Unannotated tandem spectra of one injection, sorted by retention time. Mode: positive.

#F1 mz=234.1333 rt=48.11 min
218.8640 7
217.2690 25
216.9500 61
216.0371 7
206.1351 10
199.1171 15
177.8090 9
172.9691 100
155.1010 84
146.9910 17
129.1400 15
111.0831 57
100.9900 11
99.0590 8
82.9750 8
57.0850 7
55.0010 12
44.9751 19

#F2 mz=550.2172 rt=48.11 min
510.9940 17
468.8820 44
426.8550 58
384.7730 100
372.0800 7
357.1050 9
356.7260 18
356.3400 8
301.0190 3
296.1230 4
242.0750 5
241.0790 10
240.0280 9
239.0601 9
227.0201 6
222.9560 6
222.1060 6
150.9541 3

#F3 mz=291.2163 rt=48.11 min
277.1370 15
231.2410 14
213.0751 14
205.1250 11
197.1680 45
179.0010 21
151.1440 13
132.9170 15
121.0460 100
109.1230 13
105.0710 28
99.0821 14
95.0571 19
85.0450 16
83.0670 20
71.0400 14
58.9130 22
56.8910 74

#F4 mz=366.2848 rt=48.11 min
331.2890 20
302.9481 20
284.2931 40
203.9270 15
186.8610 14
173.0900 18
156.9870 24
149.0441 21
137.0910 14
125.0640 15
115.0360 21
111.0410 25
102.0060 21
101.0810 76
97.1261 17
83.0670 27
58.9530 56
56.9760 100

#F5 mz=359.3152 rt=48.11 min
341.1840 5
270.1371 18
238.1830 2
226.0450 4
177.1110 3
123.1290 4
108.9870 5
100.0721 42
99.0530 100
97.0620 6
95.0610 5
90.9070 4
81.0080 3
73.0470 4
70.9871 8
69.0151 2
56.9900 9
54.9731 5

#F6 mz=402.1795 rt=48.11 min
387.1650 23
302.1670 24
300.3541 39
298.0921 100
297.2050 32
295.9800 26
242.0890 35
241.1610 34
240.0460 32
228.0070 62
227.0020 66
226.2210 60
225.0171 32
223.0990 28
166.8731 32
149.9991 27
148.9460 45
56.9710 28

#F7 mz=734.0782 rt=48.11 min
715.6931 29
619.0110 41
594.9041 39
579.0700 25
553.0411 22
542.7680 24
541.7731 30
537.8880 27
537.0361 23
510.9221 40
504.5950 23
468.0130 34
450.8120 25
441.3780 21
426.3241 21
183.9570 100
88.0080 64
74.0420 29

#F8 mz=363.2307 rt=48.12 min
345.1960 3
289.2140 4
257.1640 2
251.0400 13
216.1931 3
201.9521 5
195.0460 5
184.2131 3
163.8461 3
149.0251 100
121.0351 4
107.0880 2
102.0601 92
93.0590 3
88.0030 3
85.0250 3
73.1030 3
57.0110 9

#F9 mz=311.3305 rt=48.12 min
293.1641 4
255.2610 3
248.1981 2
239.0051 100
238.2421 6
227.0590 7
224.9971 41
221.0981 68
123.0330 4
96.9871 3
91.0550 17
83.0581 4
73.0480 21
71.0260 5
69.0170 4
59.0030 2
56.9791 13
54.9070 2

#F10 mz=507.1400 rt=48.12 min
490.2670 16
465.8880 32
462.0970 18
449.1880 12
448.1820 16
440.7130 12
423.9920 14
423.6680 34
422.7451 11
412.0400 28
382.1290 40
381.7060 100
353.8460 80
124.0311 17
123.0041 91
88.0001 17
74.0170 17
72.9270 12

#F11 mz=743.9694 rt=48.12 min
623.9090 29
623.4440 15
570.6310 11
542.1190 21
541.7570 25
514.6950 15
513.9300 15
499.7610 29
498.7620 9
474.6871 9
471.7670 13
457.7281 12
387.8351 10
300.8720 11
286.2270 13
183.9971 100
88.1160 44
74.0620 17

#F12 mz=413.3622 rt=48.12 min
385.6851 12
377.2300 8
371.8801 9
371.3521 15
358.0730 11
356.0600 12
350.4020 9
225.2700 8
170.9741 13
129.0611 14
115.1500 12
111.0810 35
102.1210 100
101.0740 23
85.0770 15
70.9350 29
58.9510 14
56.9680 22

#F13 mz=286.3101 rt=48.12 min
270.0930 40
269.0061 25
244.2420 36
243.9290 52
241.0581 30
216.1691 29
185.1640 36
153.0370 31
139.1600 29
135.0650 24
99.9530 24
99.1340 51
97.0910 55
85.0590 89
71.0461 85
67.0841 33
56.9660 100
54.9310 24

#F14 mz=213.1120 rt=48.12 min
195.0890 43
184.8830 24
171.0890 42
157.0121 87
141.0640 63
139.0420 43
128.9571 25
125.9750 31
111.1430 30
107.0790 41
99.0960 66
96.9590 33
95.0380 33
88.0420 23
83.1140 40
69.0071 100
57.0161 64
54.9040 86

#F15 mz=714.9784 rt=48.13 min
696.9171 22
605.0480 38
578.0650 43
577.6810 38
541.8721 38
520.9041 24
513.7750 41
509.9211 88
483.1110 17
471.5420 18
467.9171 81
441.0770 23
425.9890 100
398.8081 28
384.1761 23
383.6830 67
355.7330 34
121.0040 27

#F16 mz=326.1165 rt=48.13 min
308.1890 6
284.0490 5
242.0150 100
224.0810 3
210.1590 2
182.9911 7
164.9630 5
141.9920 4
121.1211 9
117.0741 9
101.1250 2
97.0990 3
89.0040 6
87.9950 7
85.0581 7
71.0910 7
61.9250 3
58.9580 29

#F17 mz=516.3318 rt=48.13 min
465.9220 2
462.3380 2
453.3760 2
415.1060 4
369.1980 2
366.0981 4
355.2650 18
337.1350 3
327.2721 4
281.2861 3
268.8961 2
121.8750 2
119.0780 20
102.1311 100
89.1001 7
88.0820 30
85.0830 3
73.9830 3

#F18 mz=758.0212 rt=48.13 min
553.0261 18
525.8020 13
510.8581 11
502.9991 11
483.9490 8
468.7331 10
429.0540 10
426.7321 7
415.0771 22
384.8100 19
359.0161 33
356.7200 11
355.1180 8
299.1190 52
239.1810 11
184.0700 100
166.9230 9
148.9710 6

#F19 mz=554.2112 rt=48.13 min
511.8070 14
469.8630 47
453.4791 8
427.7780 63
426.7861 20
385.8220 100
384.9410 10
371.1550 10
357.8410 15
357.4110 10
356.9310 8
355.0591 10
299.0521 8
241.0930 8
225.9670 6
222.9730 11
221.0850 10
102.1031 6

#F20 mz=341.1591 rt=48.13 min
325.9131 39
289.0351 6
286.1340 5
195.8630 7
188.9150 6
125.0310 5
100.1240 33
99.0581 74
97.1260 5
92.0580 30
91.0230 69
85.0830 9
83.0790 5
73.9270 20
73.0650 100
71.0871 11
69.0580 9
56.9770 21

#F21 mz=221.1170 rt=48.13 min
204.1320 6
180.1110 8
176.0640 4
166.1781 10
146.1580 3
138.0511 8
137.0070 3
105.0441 4
95.0721 4
92.8921 7
92.0950 57
91.0510 100
87.9770 5
87.0020 7
83.9841 3
74.9791 3
74.0090 53
73.0001 92

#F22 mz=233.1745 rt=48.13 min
215.0050 46
205.0200 24
191.2030 24
186.9911 28
178.1550 23
177.1391 35
172.9980 27
163.0450 29
161.1200 22
159.1651 38
148.9750 20
145.0341 30
109.0220 20
107.1120 30
95.0640 39
68.9351 35
58.9280 45
57.0280 100

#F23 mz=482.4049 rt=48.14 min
454.3990 14
436.2361 21
356.8130 23
285.2161 23
283.3081 58
244.8761 33
227.1731 16
183.9581 60
183.0480 15
151.1481 21
148.8201 16
141.9470 25
133.0221 87
104.0910 24
102.0490 39
89.0340 100
88.0910 37
85.8921 18

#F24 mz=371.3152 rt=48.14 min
359.7550 21
357.2590 14
356.8871 15
355.2310 28
354.7431 14
302.9180 13
301.0970 16
287.0300 100
286.0800 18
285.0550 18
284.7290 17
149.0310 18
130.0511 13
128.9920 18
111.1200 15
91.0240 65
73.9950 12
73.0161 48

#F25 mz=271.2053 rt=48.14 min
246.9680 9
228.9910 100
173.1140 10
169.1350 9
147.0161 13
142.0401 44
130.1420 27
109.1401 16
101.0030 8
97.1070 17
94.9900 19
88.0441 38
85.0690 12
81.0580 25
70.9940 10
69.0620 13
56.9521 38
54.9250 25

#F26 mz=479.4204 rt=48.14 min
372.2020 43
302.1360 35
300.0080 26
298.0840 37
297.2760 27
241.0150 78
240.1720 66
228.0090 28
226.9610 58
226.0580 31
225.0600 27
224.0000 30
223.1640 38
222.0240 44
220.9980 25
167.9900 37
149.0110 36
141.9990 100

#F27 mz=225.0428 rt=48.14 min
209.2161 2
153.0200 2
149.1340 2
135.0890 1
121.0301 3
120.0090 1
110.9430 1
107.1010 2
105.0430 1
97.1330 2
95.0911 1
93.0400 1
83.0441 40
81.0191 2
72.9510 18
69.0220 3
56.9680 3
54.9050 100

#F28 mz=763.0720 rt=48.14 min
727.9800 9
654.9720 8
619.9750 14
537.9000 8
496.9640 9
481.6630 8
468.7400 11
431.1900 9
361.1391 21
355.8100 13
335.2921 10
324.3220 10
286.0810 16
284.9670 17
182.1390 11
124.9610 9
102.1150 100
91.0810 9

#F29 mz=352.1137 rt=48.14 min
309.8551 3
282.1500 5
275.0510 2
229.0920 4
165.9661 2
143.1491 3
135.0680 2
123.0270 6
114.9621 2
102.1001 12
101.0210 5
99.0490 100
97.0641 3
88.0680 2
83.0010 2
74.0531 4
57.0780 3
54.8911 6

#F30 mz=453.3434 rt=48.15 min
435.3890 100
417.2700 9
411.2071 10
389.1091 9
355.6970 5
336.2220 23
326.0660 15
286.1690 7
249.0250 6
228.1320 8
226.1790 16
210.0110 15
209.0970 18
193.0060 6
125.0810 6
102.0620 31
100.0870 10
85.0151 6

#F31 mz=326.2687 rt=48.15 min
298.1511 3
284.1710 10
267.0670 3
265.9831 4
263.1350 3
242.7400 2
242.0520 100
183.0301 7
175.0761 3
147.0650 3
142.9650 3
121.0330 5
116.9981 5
88.0730 7
71.0880 7
58.9221 24
56.9470 7
55.0601 4

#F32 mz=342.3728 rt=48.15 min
271.1610 8
268.2831 11
113.8630 8
100.0581 38
99.0590 100
96.9520 17
95.1010 12
91.9991 10
91.0720 22
88.1130 12
85.1101 10
80.9000 9
73.9590 13
73.0380 22
70.9990 27
58.9630 8
56.9520 31
54.9480 26

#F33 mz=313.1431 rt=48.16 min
226.0721 65
225.0581 22
203.0090 88
185.0200 33
150.0190 19
149.1071 53
139.0650 100
121.0550 69
111.0860 19
97.0350 26
92.0760 45
91.0350 55
81.0400 53
71.0530 33
68.9301 21
56.9590 37
55.9520 28
55.0120 67

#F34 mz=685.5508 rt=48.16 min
643.0410 5
570.5911 100
539.3370 6
432.9930 6
430.4260 10
429.9641 17
429.0420 12
359.9990 26
359.2110 6
358.9090 13
355.9861 12
355.1030 14
240.0140 6
238.9681 9
224.9760 7
166.9931 9
81.0191 6
72.9881 15

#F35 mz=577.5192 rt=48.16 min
280.8850 15
265.1860 63
239.0140 22
149.1370 27
137.1700 18
135.0520 38
123.0600 35
121.0531 46
111.0460 27
109.0390 88
102.0510 16
97.0890 62
85.0671 65
83.0911 87
81.0190 100
71.0161 52
68.9451 56
66.9680 29

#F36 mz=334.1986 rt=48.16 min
317.2570 12
258.8550 11
241.1670 25
219.0200 13
197.0890 12
163.0850 12
149.0020 100
134.9730 13
122.9891 16
120.9451 42
109.0510 18
102.0720 20
96.9651 19
95.0811 11
85.0640 25
82.9911 13
81.1161 15
56.9280 22

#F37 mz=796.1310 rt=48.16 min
737.4190 1
634.8630 1
613.5961 2
613.2891 1
585.0980 7
584.7350 4
557.8750 2
552.9300 16
551.4480 1
525.8961 5
511.1111 1
510.7370 2
468.8210 2
426.8320 4
401.0011 1
356.8690 3
184.0800 15
102.1141 100

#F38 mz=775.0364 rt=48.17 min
714.9880 35
604.9320 51
577.9670 63
541.8880 79
525.9440 26
513.8801 43
509.9020 82
482.9540 21
471.8850 15
467.8900 36
440.8340 22
425.9190 33
424.6860 15
383.7820 55
355.7591 23
315.1721 100
314.3920 92
102.0401 18

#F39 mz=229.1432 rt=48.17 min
150.9850 9
123.1590 4
115.0270 14
114.0550 14
109.0010 7
108.0941 5
104.9910 7
101.0121 6
100.0831 100
97.1191 4
95.0630 10
88.0520 13
82.9780 5
80.9831 5
71.0061 5
68.9810 23
56.9541 5
55.0270 15

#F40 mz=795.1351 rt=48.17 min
745.2660 3
654.8060 4
583.9400 13
556.9080 5
552.2161 13
551.8280 12
533.9300 2
530.8080 3
524.8420 3
509.8810 5
483.9961 5
482.8030 2
425.7260 5
411.1090 3
406.8450 2
401.2851 3
184.0261 9
102.0790 100

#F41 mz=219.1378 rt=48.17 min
190.1921 4
176.0651 4
174.0540 19
173.0230 4
156.0430 33
155.1021 6
130.0210 8
129.1270 8
128.0801 4
112.0080 20
110.9420 17
102.0880 7
101.0891 12
100.0571 100
83.9570 7
83.0030 5
58.9800 3
54.9601 13

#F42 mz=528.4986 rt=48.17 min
511.3980 30
511.0700 3
485.2680 3
411.1530 3
404.4590 4
393.2290 4
346.2661 7
310.2980 3
293.1730 3
284.1200 4
184.0190 100
104.1331 65
89.0120 4
88.0500 4
86.0340 8
85.0271 6
81.0070 4
59.9901 4

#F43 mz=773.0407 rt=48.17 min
713.0051 38
575.8960 38
539.9500 92
511.8141 46
507.9270 57
466.1300 33
396.7041 32
370.1841 33
356.0061 29
299.1460 37
295.1230 65
240.0730 37
239.1350 54
238.8230 32
225.0050 100
221.9800 47
221.0320 55
167.0290 48

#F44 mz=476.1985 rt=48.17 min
372.1420 100
301.9930 59
301.3020 32
300.8880 35
297.9271 36
242.1360 43
241.0741 33
240.0260 61
239.0730 44
227.0230 69
226.0420 40
222.9801 50
222.0770 50
221.0120 52
169.0181 33
167.0091 32
142.0571 85
102.0770 34

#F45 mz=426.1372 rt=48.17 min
426.1391 24
384.1430 25
383.6590 59
383.3010 11
369.7220 13
358.9131 9
358.0560 12
356.0580 73
354.7100 8
288.9510 7
272.1170 8
271.1710 44
270.7960 42
228.9180 100
201.9701 9
183.9401 7
101.0090 27
70.9840 8

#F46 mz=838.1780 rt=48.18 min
808.9581 21
780.6130 33
777.8060 38
622.9890 30
585.0160 55
581.3610 21
557.8720 19
552.9670 69
525.9480 34
468.7831 65
428.7320 64
399.4000 29
387.1600 24
361.2131 19
241.0820 20
184.0880 100
170.1360 22
121.0630 18

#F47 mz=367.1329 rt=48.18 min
353.8491 8
350.2520 5
333.1290 5
326.3020 4
311.0191 4
308.1871 9
227.9601 5
198.1200 49
197.0411 48
159.0620 10
151.1271 5
121.0790 6
117.0360 4
101.0760 100
86.8790 5
74.0060 8
58.9101 33
56.9891 7

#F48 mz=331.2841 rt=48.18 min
313.2180 11
271.1040 9
228.7860 14
223.8871 7
177.0041 10
148.9560 11
123.0410 7
109.0211 8
108.1030 7
99.0010 100
95.1110 15
92.0911 10
82.9960 9
81.0320 7
73.0100 11
70.9951 14
56.9640 15
55.0110 9

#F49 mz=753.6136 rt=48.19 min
699.9540 2
696.5461 2
570.5950 4
567.6880 2
561.9440 3
550.9031 5
524.3080 2
508.9390 3
501.4891 2
499.1911 2
475.6580 2
398.7680 2
382.8921 4
354.6630 3
186.0550 9
185.0310 24
184.1140 100
86.0661 7

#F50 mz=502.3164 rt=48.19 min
502.3120 33
485.2451 6
470.3560 4
454.7641 3
443.3350 3
382.2400 3
371.2620 3
359.3170 4
269.2331 2
165.0210 5
119.1330 4
116.8350 4
101.9680 5
88.9001 4
88.0770 100
86.0500 4
74.0081 13
71.0250 3

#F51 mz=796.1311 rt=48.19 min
728.7711 5
587.0031 8
585.9160 3
567.5690 4
559.8120 3
555.3160 3
554.9710 16
554.6530 4
554.0420 4
549.7551 3
527.9951 3
526.9270 3
511.1430 4
502.9310 5
474.1020 5
470.8260 4
103.0740 15
102.1380 100

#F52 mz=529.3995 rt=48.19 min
511.2980 10
487.1551 2
464.3140 2
456.7851 2
411.2580 1
277.0430 1
202.0971 2
184.0070 42
143.0280 2
104.1100 31
103.1190 17
102.1090 100
89.0271 3
88.0240 2
86.0590 2
85.1080 1
74.0191 1
60.0160 3

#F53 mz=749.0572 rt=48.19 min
735.3641 5
731.9080 7
658.7570 5
625.6640 5
622.8511 8
567.3000 6
538.0700 5
498.7520 5
480.5670 5
412.3260 5
399.6821 5
333.1170 5
203.1320 5
184.2241 5
111.0720 5
102.0231 13
89.0250 6
88.0801 100

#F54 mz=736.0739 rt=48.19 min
718.0470 5
676.3820 5
657.5031 4
621.0530 4
583.8930 8
562.1030 4
551.6801 18
524.8220 15
510.2440 5
509.9350 8
468.0031 8
466.8560 8
429.1571 4
425.8371 6
399.7521 6
305.8460 4
102.1070 100
74.0290 21

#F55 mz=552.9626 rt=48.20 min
510.9930 19
468.8281 39
426.7790 59
425.6841 2
402.9000 3
402.4000 3
398.8640 6
384.7590 100
383.8480 4
371.0681 2
356.9520 12
300.9880 2
240.9910 2
239.9521 3
239.1140 3
223.0920 2
222.0661 2
220.9890 2

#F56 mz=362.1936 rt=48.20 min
344.0051 28
334.0271 39
305.9571 11
305.0530 9
285.1120 14
277.1150 14
268.1920 10
220.9571 12
216.1631 12
181.0081 14
174.9000 18
172.9451 15
136.9410 9
109.0270 15
88.1150 100
75.0921 10
73.9340 9
57.0520 26

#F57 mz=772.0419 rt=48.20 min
711.9970 12
587.7610 16
538.8980 15
511.8531 12
506.9720 40
437.8310 15
380.9220 18
369.1011 40
326.4000 12
299.0721 62
295.0961 72
239.0300 77
226.9381 22
225.0771 88
220.9910 100
183.9510 21
166.9440 13
149.0700 27

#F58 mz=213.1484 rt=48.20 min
195.0870 17
185.1571 13
177.1520 12
159.0881 15
157.1420 12
153.0830 15
141.0460 22
135.0420 11
127.0150 11
125.9731 24
125.1370 14
111.0360 18
98.9960 59
81.0260 19
71.0051 12
69.0971 100
57.0080 64
54.9961 38

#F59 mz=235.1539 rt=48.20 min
219.1201 5
217.2140 8
193.0720 4
189.0611 3
179.0791 100
175.2000 7
133.1230 3
123.0831 11
121.0461 5
119.1400 3
118.0290 3
111.0960 4
109.0910 7
107.0210 4
101.0520 7
95.0890 7
93.0921 3
56.9861 97

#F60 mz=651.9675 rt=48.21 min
584.3320 8
583.9750 18
556.7930 11
552.0300 100
524.8440 39
509.9050 65
483.0410 13
467.8690 45
440.8961 9
440.3810 4
425.8710 30
425.2880 5
424.6831 6
399.8020 11
398.8841 5
383.7010 54
355.8050 11
264.2530 5

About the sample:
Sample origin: Homo sapiens
Instrument: Orbitrap Eclipse
Preparation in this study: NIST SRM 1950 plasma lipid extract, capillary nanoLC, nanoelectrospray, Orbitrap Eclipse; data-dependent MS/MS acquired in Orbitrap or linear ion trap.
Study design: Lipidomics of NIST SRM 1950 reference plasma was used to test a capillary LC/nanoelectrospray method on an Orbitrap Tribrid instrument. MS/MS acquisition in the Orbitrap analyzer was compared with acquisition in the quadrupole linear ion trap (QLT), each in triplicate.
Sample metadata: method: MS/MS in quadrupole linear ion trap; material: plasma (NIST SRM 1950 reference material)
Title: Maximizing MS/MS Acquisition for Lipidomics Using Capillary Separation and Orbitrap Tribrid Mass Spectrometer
